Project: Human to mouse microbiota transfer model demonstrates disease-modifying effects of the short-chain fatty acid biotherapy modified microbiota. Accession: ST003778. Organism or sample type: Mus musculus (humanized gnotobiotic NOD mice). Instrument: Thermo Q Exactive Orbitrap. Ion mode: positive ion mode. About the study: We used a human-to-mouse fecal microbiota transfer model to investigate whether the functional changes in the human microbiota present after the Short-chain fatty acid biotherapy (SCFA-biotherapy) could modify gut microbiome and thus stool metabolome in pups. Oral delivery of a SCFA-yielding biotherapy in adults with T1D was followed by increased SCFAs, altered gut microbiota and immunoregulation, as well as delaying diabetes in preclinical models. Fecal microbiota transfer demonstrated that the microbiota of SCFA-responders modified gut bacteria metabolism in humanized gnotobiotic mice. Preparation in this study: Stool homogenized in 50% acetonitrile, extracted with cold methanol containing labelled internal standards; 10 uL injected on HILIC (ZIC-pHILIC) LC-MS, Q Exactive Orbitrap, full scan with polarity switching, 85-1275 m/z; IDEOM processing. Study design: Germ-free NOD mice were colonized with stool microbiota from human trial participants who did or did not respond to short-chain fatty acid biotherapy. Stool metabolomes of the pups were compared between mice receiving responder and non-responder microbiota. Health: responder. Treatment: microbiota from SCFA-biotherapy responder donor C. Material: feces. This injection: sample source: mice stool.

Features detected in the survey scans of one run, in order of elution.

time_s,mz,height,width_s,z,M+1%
202,311.238,2.0e6,20,-,-
202,452.374,1.9e6,26,-,-
202,447.348,1.6e6,20,-,-
202,664.500,1.1e6,8,-,-
203,573.403,2.1e6,31,-,-
204,733.577,2.6e6,24,-,-
204,443.353,2.1e6,52,-,-
204,462.362,2.1e6,35,-,-
204,397.314,1.6e6,75,-,-
204,363.273,1.1e6,23,-,-
204,498.328,1.0e6,25,-,-
205,467.278,2.6e6,22,1,30
205,339.290,2.5e6,24,1,33
205,401.343,2.3e6,34,-,-
205,399.328,1.5e6,50,-,-
205,419.244,1.4e6,24,-,-
205,93.077,9.4e5,19,-,-
205,364.286,1.8e6,23,-,-
205,477.358,1.4e6,49,-,-
205,425.343,1.3e6,37,-,-
205,191.107,1.2e6,71,-,-
205,425.267,1.2e6,31,-,-
205,432.355,1.2e6,26,-,-
205,418.297,1.1e6,31,-,-
205,347.260,1.0e6,19,-,-
205,397.348,9.3e5,30,-,-
206,735.581,4.9e6,24,-,-
206,245.227,4.4e6,22,-,-
206,680.481,3.2e6,13,-,-
206,493.294,2.7e6,34,-,-
206,401.268,2.3e6,49,-,-
206,459.348,2.2e6,35,-,-
206,487.194,2.0e6,14,-,-
206,485.289,2.0e6,27,1,43
206,467.393,1.8e6,24,-,-
206,480.376,1.6e6,25,-,-
206,441.301,1.6e6,36,-,-
206,417.337,1.6e6,41,-,-
206,427.322,1.5e6,34,-,-
206,365.269,1.4e6,29,-,-
206,570.342,1.3e6,15,-,-
206,447.383,1.2e6,27,-,-
206,429.339,1.2e6,36,-,-
206,528.331,1.1e6,24,-,-
206,437.364,1.1e6,25,-,-
206,476.376,1.0e6,23,-,-
206,415.323,9.9e5,25,-,-
207,296.231,4.6e6,25,-,-
207,362.270,4.3e6,23,-,-
207,265.254,2.4e6,21,-,-
207,446.372,2.0e6,33,-,-
207,471.273,1.8e6,27,1,37
207,439.322,1.5e6,52,-,-
207,434.291,9.6e5,29,-,-
207,381.193,9.3e5,11,-,-
208,469.294,4.3e6,32,1,31
208,303.232,1.8e6,53,1,30
208,328.322,1.7e6,80,-,-
208,525.308,1.6e6,10,-,-
208,375.252,1.3e6,34,-,-
208,392.282,1.3e6,28,-,-
208,475.343,1.3e6,66,-,-
208,518.201,9.9e5,14,-,-
208,367.285,9.7e5,27,-,-
208,458.330,9.6e5,17,-,-
208,456.282,9.6e5,22,-,-
209,312.254,5.0e6,21,1,28
209,597.330,4.4e6,28,1,47
209,946.529,3.4e6,29,1,61
209,849.476,2.8e6,28,1,59
209,344.280,2.1e6,26,-,-
209,321.243,2.1e6,78,-,-
209,732.559,1.8e6,23,-,-
209,389.309,1.5e6,42,-,-
209,366.174,1.4e6,18,-,-
209,280.163,9.3e5,22,-,-
210,326.306,4.8e6,73,1,26
210,300.263,4.4e6,31,-,-
210,338.278,3.5e6,25,-,-
210,329.249,3.3e6,26,-,-
210,378.267,3.1e6,28,-,-
210,379.285,2.9e6,28,-,-
210,411.195,2.9e6,19,-,-
210,380.190,2.8e6,18,-,-
210,461.364,2.6e6,32,-,-
210,301.217,2.1e6,24,-,-
210,301.274,1.9e6,15,-,-
210,358.303,1.8e6,21,-,-
210,346.259,1.3e6,27,-,-
210,118.065,1.1e6,47,-,-
210,512.305,1.1e6,40,-,-
210,397.216,1.1e6,18,-,-
210,472.309,1.1e6,22,-,-
211,271.228,3.1e6,14,-,-
211,315.271,2.7e6,26,-,-
211,380.153,2.2e6,12,-,-
211,335.259,1.8e6,34,-,-
211,345.243,1.4e6,33,-,-
211,485.179,1.4e6,20,-,-
211,509.291,1.3e6,45,-,-
211,364.343,1.2e6,65,-,-
211,95.085,1.1e6,14,-,-
211,413.342,1.1e6,49,-,-
212,537.287,4.0e6,40,-,-
212,455.279,3.2e6,24,-,-
212,325.238,1.9e6,25,-,-
212,455.317,1.5e6,31,-,-
212,319.227,1.5e6,58,-,-
212,441.264,1.5e6,17,-,-
212,220.178,1.1e6,12,-,-
212,478.356,1.1e6,51,-,-
212,179.144,1.1e6,30,-,-
212,428.217,9.9e5,14,-,-
213,319.304,2.9e6,16,-,-
213,282.252,2.6e6,30,-,-
213,199.170,2.5e6,45,-,-
213,298.274,1.3e6,31,-,-
213,203.144,1.2e6,45,-,-
213,135.117,1.0e6,39,-,-
213,368.281,1.0e6,29,-,-
213,399.253,9.5e5,24,-,-
213,584.325,9.3e5,21,-,-
214,331.267,1.9e6,26,-,-
214,343.228,1.8e6,40,-,-
214,288.254,1.8e6,14,-,-
214,525.310,1.5e6,29,-,-
214,559.387,1.4e6,31,-,-
214,710.576,1.3e6,27,-,-
214,696.543,1.1e6,65,-,-
214,571.350,9.8e5,16,-,-
215,328.250,2.8e6,18,-,-
215,380.283,1.7e6,26,-,-
215,259.206,1.4e6,26,-,-
215,376.259,1.4e6,24,-,-
215,414.216,1.1e6,14,-,-
215,644.515,9.8e5,31,-,-
215,545.335,4.9e6,28,1,29
215,680.519,2.0e6,76,-,-
215,436.307,1.7e6,25,-,-
215,812.506,1.1e6,4,-,-
216,569.337,2.7e6,48,-,-
216,369.264,2.7e6,34,-,-
216,724.953,1.1e6,23,-,-
216,317.211,9.8e5,65,-,-
217,149.024,3.0e6,67,-,-
217,384.185,2.9e6,16,-,-
217,543.282,2.9e6,25,1,35
217,503.189,2.3e6,14,-,-
217,305.250,1.9e6,73,-,-
217,325.217,1.3e6,26,-,-
217,552.268,1.3e6,33,-,-
217,361.238,1.1e6,73,-,-
217,296.259,1.1e6,39,-,-
218,388.307,4.9e6,60,-,-
218,261.222,4.1e6,39,-,-
218,696.312,3.7e6,51,-,-
218,311.222,3.7e6,36,-,-
218,431.315,3.2e6,45,-,-
218,526.315,2.9e6,24,-,-
218,337.238,2.5e6,32,-,-
218,660.506,1.7e6,27,1,54
218,538.290,1.6e6,33,-,-
218,322.275,1.6e6,72,-,-
218,870.520,1.4e6,28,-,-
218,390.322,1.4e6,74,-,-
218,363.253,1.1e6,27,-,-
218,163.149,1.1e6,28,-,-
218,243.211,1.0e6,34,-,-
218,161.133,1.0e6,30,-,-
219,415.212,4.8e6,31,-,-
219,399.198,2.9e6,18,-,-
219,275.201,2.5e6,59,-,-
219,555.282,1.9e6,17,-,-
219,109.101,1.7e6,31,-,-
219,703.410,1.6e6,24,-,-
219,396.275,1.5e6,27,-,-
219,119.086,1.3e6,75,-,-
219,418.167,1.2e6,23,-,-
219,476.342,1.1e6,36,-,-
219,502.314,1.1e6,9,-,-
219,314.306,9.9e5,29,-,-
219,446.230,9.6e5,9,-,-
220,295.192,3.2e6,21,-,-
220,466.229,1.8e6,15,-,-
220,123.117,1.5e6,55,-,-
220,437.307,1.3e6,34,-,-
220,702.941,1.3e6,13,-,-
220,155.107,1.2e6,68,-,-
220,746.965,1.1e6,14,-,-
220,488.980,1.0e6,10,-,-
220,265.180,9.3e5,13,-,-
221,279.159,3.8e6,71,-,-
221,404.302,1.5e6,27,-,-
221,173.118,1.5e6,41,-,-
221,474.300,1.4e6,24,3,59
221,768.476,1.2e6,27,-,-
221,121.102,9.7e5,32,-,-
222,488.240,4.4e6,21,1,28
222,547.350,2.2e6,28,-,-
222,441.338,2.0e6,50,-,-
222,417.297,1.9e6,21,-,-
222,382.169,1.8e6,18,-,-
222,352.257,1.8e6,43,-,-
222,159.066,1.5e6,16,-,-
222,284.295,1.3e6,72,-,-
222,615.340,1.2e6,42,-,-
222,349.238,1.2e6,40,-,-
222,503.655,1.1e6,27,-,-
222,599.343,1.1e6,27,-,-
222,394.261,1.0e6,51,-,-
223,410.164,3.6e6,17,1,25
223,557.297,2.8e6,33,-,-
223,277.181,2.3e6,16,-,-
223,367.248,1.9e6,22,-,-
223,524.277,1.7e6,22,-,-
223,724.452,1.6e6,20,-,-
223,223.170,1.3e6,45,-,-
223,514.361,1.2e6,14,-,-
223,471.311,1.2e6,39,-,-
223,443.318,1.2e6,70,-,-
223,495.369,1.1e6,47,-,-
223,458.229,1.1e6,18,-,-
223,883.413,1.1e6,52,-,-
223,171.138,9.5e5,17,-,-
224,236.113,4.7e6,20,-,-
224,371.279,2.8e6,35,-,-
224,501.308,2.3e6,21,-,-
224,666.460,1.7e6,36,-,-
224,570.345,1.4e6,4,-,-
224,614.386,1.3e6,40,-,-
224,746.465,1.3e6,23,-,-
224,347.316,9.9e5,72,-,-
224,234.158,2.9e6,16,-,-
224,473.327,1.8e6,38,-,-
224,177.055,1.7e6,31,-,-
224,259.191,1.2e6,71,-,-
224,542.407,1.1e6,29,-,-
224,95.086,1.1e6,39,-,-
224,256.264,9.7e5,11,-,-
225,287.222,2.6e6,42,-,-
225,514.291,2.0e6,29,-,-
225,445.290,1.6e6,20,-,-
225,680.424,1.5e6,23,-,-
225,313.201,1.4e6,24,-,-
225,551.308,1.1e6,33,-,-
226,550.342,2.6e6,31,1,33
226,553.340,2.5e6,46,-,-
226,334.296,2.1e6,18,-,-
226,636.400,1.3e6,39,-,-
226,313.274,1.1e6,63,-,-
227,702.404,3.4e6,27,-,-
227,633.355,2.6e6,36,-,-
227,433.242,2.6e6,63,-,-
227,658.412,1.5e6,42,-,-
227,269.212,1.5e6,59,-,-
227,416.216,1.4e6,62,-,-
227,223.097,1.2e6,16,-,-
227,502.353,1.0e6,29,-,-
228,396.148,4.3e6,15,1,26
228,406.296,1.7e6,22,-,-
229,460.245,2.0e6,32,-,-
229,423.276,1.4e6,8,-,-
229,456.320,1.2e6,21,-,-
229,507.368,1.1e6,16,-,-
230,379.170,1.9e6,25,-,-
230,286.275,1.6e6,31,-,-
230,358.270,1.4e6,19,-,-
230,289.254,1.1e6,5,-,-
231,554.342,1.5e6,38,-,-
231,476.240,1.4e6,38,-,-
231,454.262,1.1e6,10,-,-
231,790.492,9.8e5,32,-,-
231,195.102,9.8e5,18,-,-
232,489.312,4.7e6,31,-,-
232,158.154,2.9e6,20,-,-
232,459.313,1.1e6,48,-,-
233,541.266,2.3e6,24,-,-
233,448.249,1.3e6,52,-,-
233,784.490,9.6e5,13,-,-
234,484.268,3.3e6,36,-,-
234,464.314,2.5e6,58,-,-
234,358.132,1.7e6,12,-,-
234,378.237,1.5e6,34,-,-
234,464.241,1.2e6,49,-,-
234,462.260,4.3e6,31,-,-
234,319.191,2.3e6,27,-,-
234,570.357,1.7e6,39,-,-
234,647.510,1.6e6,37,-,-
234,602.310,1.2e6,6,-,-
234,487.307,1.1e6,12,-,-
234,558.301,1.1e6,29,-,-
234,474.301,1.1e6,9,-,-
234,511.363,1.0e6,16,-,-
235,406.234,2.3e6,14,-,-
235,517.333,1.7e6,24,-,-
235,697.315,1.2e6,52,-,-
236,414.194,2.5e6,20,-,-
236,351.217,9.7e5,6,-,-
237,568.342,4.6e6,47,-,-
237,151.097,1.8e6,22,-,-
237,463.264,1.2e6,48,-,-
237,398.275,9.6e5,6,-,-
238,228.196,2.7e6,22,-,-
238,508.371,1.4e6,52,-,-
238,175.149,1.0e6,33,-,-
239,316.321,2.6e6,54,-,-
239,586.296,2.0e6,37,-,-
239,525.272,1.9e6,21,-,-
239,587.305,1.5e6,41,-,-
239,217.108,1.5e6,25,-,-
239,559.312,1.4e6,33,-,-
239,195.139,1.4e6,79,-,-
239,363.166,1.3e6,15,-,-
239,309.279,1.0e6,24,-,-
239,267.160,9.8e5,16,-,-
240,380.192,2.7e6,16,-,-
240,339.253,2.3e6,71,-,-
240,481.313,1.1e6,47,-,-
240,338.343,1.1e6,56,-,-
240,481.350,1.1e6,50,-,-
240,474.362,1.1e6,73,-,-
240,223.097,9.8e5,9,-,-
241,523.361,3.4e6,50,-,-
241,525.376,3.4e6,57,1,33
241,408.312,2.9e6,27,-,-
241,344.257,2.2e6,23,-,-
241,561.293,2.2e6,33,-,-
241,584.324,1.4e6,19,-,-
241,340.259,1.4e6,5,-,-
241,460.347,1.2e6,11,-,-
241,518.348,1.1e6,25,-,-
241,255.160,1.0e6,27,-,-
242,412.179,3.3e6,44,-,-
242,289.238,2.2e6,14,-,-
242,436.245,2.1e6,21,-,-
242,412.271,1.9e6,52,-,-
242,253.217,1.7e6,35,-,-
242,249.149,1.4e6,19,-,-
242,544.341,1.3e6,41,-,-
242,379.248,1.2e6,31,-,-
242,424.341,1.2e6,20,-,-
242,304.285,1.1e6,31,-,-
242,443.383,1.1e6,33,-,-
242,149.133,1.0e6,82,-,-
242,447.382,9.6e5,4,-,-
242,209.154,9.5e5,5,-,-
242,412.366,9.3e5,22,-,-
242,418.233,9.3e5,42,-,-
243,518.324,1.2e6,18,-,-
243,634.356,1.2e6,37,-,-
243,828.516,1.1e6,48,-,-
243,490.354,9.3e5,6,-,-
243,533.296,4.4e6,23,1,35
243,363.195,4.1e6,27,1,22
243,506.355,1.0e6,71,-,-
243,392.282,1.0e6,25,-,-
243,230.148,9.6e5,15,-,-
243,446.230,9.4e5,13,-,-
244,348.275,5.0e6,34,-,-
244,478.293,4.0e6,40,-,-
244,234.149,3.7e6,41,-,-
244,163.133,2.9e6,16,-,-
244,341.269,1.8e6,49,-,-
244,573.297,1.8e6,49,-,-
244,383.332,1.5e6,64,-,-
244,608.386,1.4e6,26,-,-
244,696.437,1.3e6,27,-,-
244,335.222,1.3e6,73,-,-
244,414.260,1.2e6,44,-,-
244,680.424,1.1e6,14,-,-
244,375.216,1.1e6,14,-,-
244,550.294,1.0e6,22,-,-
244,409.312,1.0e6,16,-,-
245,480.346,3.3e6,52,-,-
245,264.181,2.0e6,26,-,-
245,592.371,1.4e6,30,-,-
245,233.132,1.4e6,34,-,-
245,426.202,1.1e6,7,-,-
246,480.309,3.5e6,52,-,-
246,438.299,3.2e6,48,-,-
246,323.259,1.9e6,45,-,-
246,487.343,1.6e6,42,-,-
246,508.336,9.5e5,12,-,-
247,333.264,4.8e6,20,-,-
247,482.325,2.8e6,57,-,-
247,456.298,1.5e6,36,-,-
247,213.149,1.5e6,74,-,-
247,247.155,1.0e6,17,-,-
247,564.360,1.0e6,22,-,-
248,374.230,1.4e6,25,-,-
248,507.367,1.2e6,14,-,-
249,478.256,3.1e6,36,-,-
249,489.358,1.1e6,54,-,-
249,548.351,9.3e5,5,-,-
250,442.377,4.2e6,59,1,19
250,503.287,1.5e6,34,-,-
250,476.307,1.4e6,31,-,-
250,471.313,1.1e6,8,-,-
250,249.185,9.3e5,11,-,-
251,422.312,4.3e6,36,-,-
